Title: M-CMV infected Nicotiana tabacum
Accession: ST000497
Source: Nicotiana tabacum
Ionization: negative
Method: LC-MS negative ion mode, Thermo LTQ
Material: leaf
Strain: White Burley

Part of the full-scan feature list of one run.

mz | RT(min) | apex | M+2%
111.1 | 3.90 | 2.5e3 | -
312.2 | 3.90 | 2.3e3 | -
236.6 | 3.90 | 1.9e3 | -
564.8 | 3.90 | 1.7e3 | -
659.3 | 3.90 | 1.4e3 | -
533.0 | 3.90 | 1.2e3 | -
485.3 | 3.90 | 9.3e2 | -
329.1 | 3.90 | 8.7e2 | -
860.4 | 3.90 | 8.1e2 | -
598.8 | 3.90 | 7.9e2 | -
160.2 | 3.91 | 1.7e3 | -
565.1 | 3.91 | 1.6e3 | -
192.1 | 3.91 | 1.0e3 | -
231.1 | 3.91 | 1.0e3 | -
395.2 | 3.91 | 7.9e2 | -
315.1 | 3.92 | 1.3e3 | -
366.5 | 3.92 | 8.4e2 | -
600.5 | 3.92 | 8.0e2 | -
569.1 | 3.92 | 8.0e2 | -
419.2 | 3.92 | 8.0e2 | -
552.5 | 3.92 | 7.4e2 | -
733.1 | 3.93 | 4.1e3 | -
445.4 | 3.93 | 1.6e3 | -
277.1 | 3.93 | 1.5e3 | -
735.3 | 3.93 | 9.9e2 | -
278.1 | 3.93 | 9.1e2 | -
365.5 | 3.93 | 8.2e2 | -
456.5 | 3.93 | 7.9e2 | -
661.5 | 3.93 | 7.6e2 | -
245.0 | 3.94 | 1.8e3 | -
467.4 | 3.94 | 1.8e3 | -
279.2 | 3.94 | 1.8e3 | -
470.4 | 3.94 | 2.3e3 | -
176.1 | 3.94 | 1.0e3 | -
510.6 | 3.94 | 8.0e2 | -
195.0 | 3.95 | 2.0e3 | -
194.1 | 3.95 | 1.3e3 | -
527.5 | 3.95 | 1.2e3 | -
413.2 | 3.96 | 3.6e3 | -
425.0 | 3.96 | 3.1e3 | -
